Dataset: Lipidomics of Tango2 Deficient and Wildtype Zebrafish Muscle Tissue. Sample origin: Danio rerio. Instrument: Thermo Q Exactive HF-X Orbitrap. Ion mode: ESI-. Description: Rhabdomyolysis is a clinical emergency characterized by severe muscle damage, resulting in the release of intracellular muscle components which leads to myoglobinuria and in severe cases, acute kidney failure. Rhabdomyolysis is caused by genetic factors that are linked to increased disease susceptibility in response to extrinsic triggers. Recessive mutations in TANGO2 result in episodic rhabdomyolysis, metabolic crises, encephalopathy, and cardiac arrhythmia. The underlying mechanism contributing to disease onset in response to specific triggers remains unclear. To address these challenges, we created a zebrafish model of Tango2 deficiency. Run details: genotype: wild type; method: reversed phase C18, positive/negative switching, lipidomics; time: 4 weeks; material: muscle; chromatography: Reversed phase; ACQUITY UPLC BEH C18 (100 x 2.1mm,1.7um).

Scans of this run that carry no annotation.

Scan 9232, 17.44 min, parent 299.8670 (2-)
60.6541:3 68.9948:6 112.9848:22 127.8696:3 187.9424:9 217.3571:11 219.8454:19 221.8427:42 228.9035:4 246.8695:9 248.8661:22 260.8847:13 261.8929:48 262.8822:29 263.8899:100 279.9904:3 299.8660:5 301.6628:3

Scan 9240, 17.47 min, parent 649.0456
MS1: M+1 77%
60.9463:3 154.1841:1 157.0047:1 171.7980:1 213.0130:2 215.0220:18 301.7003:2 347.0145:3 435.0229:22 580.0532:2 593.0145:1 629.0368:4 649.0461:100

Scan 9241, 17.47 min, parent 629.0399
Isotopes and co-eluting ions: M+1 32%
62.9530:1 85.9006:1 145.0150:1 201.0049:1 218.1267:6 398.2907:1 509.6073:1 629.0393:100

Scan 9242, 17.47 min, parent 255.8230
219.8454:100

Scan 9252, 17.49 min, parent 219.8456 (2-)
60.9413:1 125.8722:1 129.8665:2 143.8980:2 158.8851:2 159.8944:2 160.8416:20 160.8919:1 161.8559:1 184.8761:1 187.8889:1 201.8347:2 202.8867:2 215.8444:1 219.8455:100 237.8550:1

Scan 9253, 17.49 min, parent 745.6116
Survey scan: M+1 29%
52.9688:9 65.0074:7 195.8012:11 215.2163:100 215.2423:27 281.2462:17 488.3154:9 620.9443:9 705.1917:9

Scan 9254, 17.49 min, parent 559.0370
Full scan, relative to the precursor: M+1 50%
60.9419:2 60.9448:4 296.3275:2 539.0222:3 559.0359:100

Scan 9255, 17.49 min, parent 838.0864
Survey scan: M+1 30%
61.9043:31 86.9031:32 108.9624:29 152.9958:36 291.8433:39 292.9320:30 838.0807:100

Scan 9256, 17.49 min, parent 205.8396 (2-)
125.8725:100 157.8626:28 160.8416:30 161.8495:28 162.8928:4 164.8947:5 205.8403:3

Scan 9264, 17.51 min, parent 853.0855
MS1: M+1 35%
60.9413:17 60.9445:25 213.0140:23 701.8788:24 853.0840:100

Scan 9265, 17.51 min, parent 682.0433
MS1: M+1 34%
58.8930:3 120.8615:4 143.0106:25 213.0140:31 216.9796:7 217.0055:22 221.8909:4 229.0097:6 239.0115:5 257.0243:5 313.2884:4 353.8582:4 453.0335:100 598.6996:4 650.0535:8 665.7443:4 682.0435:42

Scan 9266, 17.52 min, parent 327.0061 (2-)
60.9429:4 79.5489:2 89.8000:2 94.5253:2 112.8134:2 116.5704:2 199.8507:3 200.8500:3 211.2818:2 240.9897:3 278.9844:3 286.9902:11 301.7101:3 307.0004:23 327.0056:100

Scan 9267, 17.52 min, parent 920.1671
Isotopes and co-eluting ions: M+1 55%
671.0377:47 702.1703:59 920.1717:100

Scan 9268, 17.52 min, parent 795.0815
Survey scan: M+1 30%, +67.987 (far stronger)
60.9397:96 213.0149:44 264.2828:37 346.7679:37 387.8663:39 702.1077:59 795.0796:100

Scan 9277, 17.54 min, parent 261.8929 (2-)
99.9251:9 153.8684:12 160.8417:72 162.8384:4 184.8755:6 202.8869:9 210.8929:9 219.3749:8 219.8453:100 220.8533:6 223.8389:20 224.9080:5 225.7976:11 228.9030:18 242.9182:18 243.8090:12 246.8691:38 261.8928:53

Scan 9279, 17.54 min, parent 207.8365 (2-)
125.8724:53 127.8695:100 157.8625:14 159.8596:26 161.8854:5 162.8386:40 163.8464:43 164.8950:2 176.8590:5 207.8388:6 217.4684:5

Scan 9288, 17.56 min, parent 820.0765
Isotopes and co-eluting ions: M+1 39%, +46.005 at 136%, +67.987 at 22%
59.0592:9 215.9186:100 248.9808:10 269.2513:10 293.8206:9 301.7049:16 319.8069:9 383.7474:10 544.4629:12 592.6716:10 820.0785:65

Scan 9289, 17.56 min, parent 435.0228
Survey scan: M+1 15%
74.0609:1 94.9139:1 208.8461:1 218.9037:3 224.0032:1 327.0066:3 347.0144:3 395.0002:1 399.8901:1 415.0193:3 435.0233:100

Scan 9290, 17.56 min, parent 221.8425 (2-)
99.9250:1 118.8987:1 121.0284:1 145.8983:2 154.9916:1 160.8849:1 161.8942:3 162.8386:26 176.8368:2 176.9053:1 177.9126:1 186.8736:1 189.8889:1 202.8868:1 203.8317:3 218.9741:1 218.9996:1 221.8425:100

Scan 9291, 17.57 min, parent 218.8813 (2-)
60.6702:19 129.8667:17 132.9898:12 142.8976:27 143.8985:10 157.8845:20 158.8930:31 159.8934:16 160.8414:100 170.9870:24 174.9897:73 175.0379:12 178.9927:29 190.9920:16 198.9818:37 198.9999:37 201.8350:20 217.0900:62

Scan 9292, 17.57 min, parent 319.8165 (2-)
53.0283:4 60.6693:8 63.2236:3 99.9250:18 134.8941:17 143.3763:5 153.8682:18 160.8416:100 162.8388:16 197.0493:3 216.9910:3 217.0808:30 225.7986:24 243.8090:24 278.9869:7 283.7935:11 284.8028:4 301.8048:30

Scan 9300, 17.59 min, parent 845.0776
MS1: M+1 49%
60.9376:33 60.9416:56 62.9558:27 147.8191:29 296.9001:28 586.2629:32 702.3557:61 845.0723:100

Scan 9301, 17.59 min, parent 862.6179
60.9412:72 213.0152:100 504.2076:39 702.5133:56 779.0856:45

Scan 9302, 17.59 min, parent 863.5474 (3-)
435.0218:92 710.9854:100

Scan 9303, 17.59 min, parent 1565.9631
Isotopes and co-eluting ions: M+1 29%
118.6315:28 119.1575:25 137.1264:27 139.1181:32 148.9136:26 175.2859:31 194.7257:30 217.5623:86 217.5884:100 301.6626:47 472.3109:32 526.8339:35 1243.4718:36 1405.0808:33

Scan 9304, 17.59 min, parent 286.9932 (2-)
57.1444:3 59.0237:2 60.6434:4 60.6554:2 63.1131:2 78.0035:2 148.0700:2 148.0835:2 149.1604:2 216.9893:5 217.5502:6 217.5770:10 226.9923:6 236.9951:4 246.9980:7 266.9840:24 286.9924:100 301.6622:4

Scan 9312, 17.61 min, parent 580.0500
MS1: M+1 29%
367.0351:7 471.0316:1 491.0432:1 559.0352:2 560.0449:2 580.0501:100

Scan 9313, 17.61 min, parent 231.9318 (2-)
84.9378:20 99.9248:95 100.9326:35 113.9410:11 115.9199:62 116.9278:47 127.8695:43 129.9359:32 142.9436:32 143.9515:47 144.9227:25 147.9465:12 157.9304:13 159.8597:11 175.9415:100 186.9341:50 187.9417:62 218.9235:13

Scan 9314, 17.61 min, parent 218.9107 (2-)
60.8095:17 127.8694:14 129.8663:19 142.8979:24 157.8848:22 158.8939:47 159.8934:19 160.8415:85 170.9872:24 174.9896:63 175.0370:14 178.9927:30 186.8879:20 190.9926:22 198.9823:44 199.0000:30 201.8339:17 215.5705:100

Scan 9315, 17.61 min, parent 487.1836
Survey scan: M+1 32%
73.0397:81 85.0394:7 89.8731:6 101.9382:6 107.8764:6 118.0510:6 173.0583:12 200.7747:6 259.1068:100 378.1095:5 426.9845:7 440.2256:6 487.1828:62

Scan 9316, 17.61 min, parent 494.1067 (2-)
55.9789:8 60.8140:17 65.0503:7 67.1101:7 202.8867:9 204.8390:23 204.8861:8 215.5117:86 215.5373:15 220.8531:45 222.8503:100 239.6291:8 240.6801:8 301.6644:15 420.0257:9 456.1311:24 458.1295:69 494.1073:23

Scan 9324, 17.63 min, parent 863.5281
80.0403:39 86.1189:42 167.7984:46 204.1270:47 213.0140:100 301.7044:87 435.0206:61 487.9532:52 509.4209:46 541.4065:45

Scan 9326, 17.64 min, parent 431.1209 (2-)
60.9429:6 171.0565:7 173.0580:44 187.0989:7 199.0374:60 204.8835:5 215.9148:14 215.9506:24 215.9788:6 231.0094:6 231.0751:100 301.7013:13 301.7333:5 350.9896:8 390.9927:18 411.0072:22 431.1223:18 449.0321:6

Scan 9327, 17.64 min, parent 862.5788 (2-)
60.6612:27 110.6340:13 144.7858:14 180.2852:11 213.0142:29 217.2722:100 504.4467:13

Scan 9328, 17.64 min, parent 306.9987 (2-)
58.3823:2 60.6585:4 66.8666:2 72.7295:2 96.9595:3 116.9955:3 140.9953:3 198.0244:2 203.5111:3 210.9990:2 217.2463:7 217.2727:11 238.9929:3 266.9854:11 268.5048:3 278.9881:3 286.9916:26 307.0001:100

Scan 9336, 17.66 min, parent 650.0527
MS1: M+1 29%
60.9455:6 168.8318:3 213.0139:22 215.0052:10 215.0313:40 286.0165:3 367.0189:6 435.0227:10 436.0272:8 483.1509:3 650.0505:100

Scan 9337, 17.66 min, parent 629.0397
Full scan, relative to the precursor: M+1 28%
60.9438:2 60.9472:2 60.9505:2 94.1088:2 97.0245:2 104.9699:1 214.9526:2 214.9798:2 215.0158:14 215.0472:3 215.1022:2 360.4366:1 416.0294:1 461.0060:2 501.0146:2 608.6377:2 609.0270:3 629.0394:100

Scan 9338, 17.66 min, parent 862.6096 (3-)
218.0875:87 218.1132:100 520.7057:44

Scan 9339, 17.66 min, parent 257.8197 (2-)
215.2874:3 215.3137:7 219.8454:45 221.8424:100 257.8196:2

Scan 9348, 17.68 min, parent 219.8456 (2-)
60.9435:1 129.8667:3 143.8982:2 144.8972:1 158.8853:2 159.8939:4 160.8416:14 160.8916:1 177.9028:1 184.8760:1 187.8887:1 201.8346:1 201.8801:1 202.8873:2 215.8458:1 219.8454:100

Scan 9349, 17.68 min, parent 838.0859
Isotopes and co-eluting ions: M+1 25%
166.0196:17 218.1337:100 283.2668:23 284.2659:16 499.2346:17 838.0867:52

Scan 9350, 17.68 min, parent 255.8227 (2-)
112.9846:4 215.2243:6 217.8505:2 219.8455:100

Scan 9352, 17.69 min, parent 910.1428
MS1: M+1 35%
83.0391:54 85.9696:55 124.8918:71 279.2335:75 400.9707:72 702.2178:100

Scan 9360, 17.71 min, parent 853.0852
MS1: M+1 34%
60.9430:21 69.0620:8 115.1532:8 204.9961:9 213.0144:22 216.0912:9 701.9945:16 853.0920:100

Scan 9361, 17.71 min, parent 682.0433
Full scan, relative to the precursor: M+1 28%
60.9417:8 60.9449:5 92.9942:3 143.0106:19 206.8069:5 213.0147:30 229.0099:6 239.0122:6 453.0332:100 574.9698:4 650.0529:6 682.0406:47

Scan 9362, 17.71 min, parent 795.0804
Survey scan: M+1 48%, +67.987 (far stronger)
60.9417:44 60.9451:43 156.8690:22 702.8960:42 795.0823:100

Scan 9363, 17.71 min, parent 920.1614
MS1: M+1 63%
215.7514:100 495.7574:13 854.3041:13 920.1686:24

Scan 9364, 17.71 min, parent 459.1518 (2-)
60.7819:4 60.7850:6 68.8738:3 79.7756:3 91.4771:3 105.9928:3 144.9007:3 189.8224:4 215.7393:36 245.0909:100 352.9847:4 417.5017:3 438.9982:3 459.1510:29

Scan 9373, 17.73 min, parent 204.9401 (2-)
125.8724:41 146.8979:2 157.8625:10 158.8856:2 160.8416:11 161.8495:12 162.8929:100 204.9403:29 218.0054:2

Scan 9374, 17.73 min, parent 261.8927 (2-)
99.9248:7 153.8678:7 160.8416:50 184.8762:4 202.8867:9 210.8924:11 216.9888:10 217.0143:5 219.8454:100 220.8530:7 223.8392:19 224.9082:8 225.7990:6 228.9028:21 242.9182:18 243.8096:9 246.8692:36 261.8927:46

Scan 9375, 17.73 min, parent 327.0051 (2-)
60.6557:4 82.6520:2 99.3597:2 103.9152:2 182.3456:2 200.8528:2 217.3467:13 240.9902:3 278.9888:2 286.9939:7 307.0019:19 327.0055:100 334.6879:2

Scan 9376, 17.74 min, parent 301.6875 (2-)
60.6549:17 68.9948:9 112.9846:15 159.8931:9 217.3254:31 217.3521:25 221.8430:42 223.8406:22 240.9901:11 243.8251:13 248.8683:10 250.8640:13 262.8817:31 263.8897:100 264.8811:18 265.8874:46 280.9821:10 288.3625:9

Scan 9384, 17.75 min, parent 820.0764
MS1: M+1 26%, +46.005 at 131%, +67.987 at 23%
63.9011:13 215.9083:88 215.9339:50 820.0746:100

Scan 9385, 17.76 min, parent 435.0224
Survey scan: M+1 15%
152.9944:1 218.9142:2 327.0068:3 347.0118:2 367.0166:1 374.9965:1 395.0049:1 415.0158:2 435.0231:100

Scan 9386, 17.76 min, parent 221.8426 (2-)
99.9247:1 118.8990:1 121.0288:1 145.8981:2 160.8855:1 161.8935:2 162.8386:15 176.8371:2 176.9052:1 177.0349:1 186.8724:1 189.8884:1 202.8846:1 203.8314:2 204.8837:1 218.9750:1 218.9995:1 221.8425:100

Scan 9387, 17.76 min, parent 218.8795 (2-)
60.9419:28 129.8667:16 132.9900:18 142.8972:28 154.9915:19 157.8847:40 158.8936:62 159.8933:19 160.8414:100 170.9872:33 174.9894:99 175.0372:25 178.9926:34 186.8869:19 190.9921:36 198.9818:48 198.9994:52 201.8349:27

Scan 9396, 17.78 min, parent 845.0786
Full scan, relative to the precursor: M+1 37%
60.9382:28 70.0228:13 102.9146:13 295.7724:15 301.7034:48 343.7977:14 385.2617:19 432.8607:16 702.2684:15 845.0702:100

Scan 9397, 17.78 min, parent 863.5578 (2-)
60.6435:41 68.5113:27 207.1058:29 213.0152:44 217.5635:100 217.5888:68 298.3263:29 655.4157:27 686.9995:33

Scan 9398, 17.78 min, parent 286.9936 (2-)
50.6720:2 52.4299:2 59.0238:5 60.6004:4 64.6145:2 72.1266:2 91.2990:2 119.9484:2 120.8301:2 137.8824:2 157.6619:2 218.7357:11 226.9934:6 236.9961:7 246.9987:6 266.9836:23 286.9929:100

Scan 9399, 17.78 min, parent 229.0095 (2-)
60.8705:3 80.9159:23 92.9947:2 99.9248:6 100.9250:8 125.8725:8 142.9914:2 157.8627:2 161.0011:2 181.8972:2 186.8745:2 188.9966:3 204.8843:4 209.0031:5 215.2354:9 215.2615:4 229.0099:100 246.9320:2
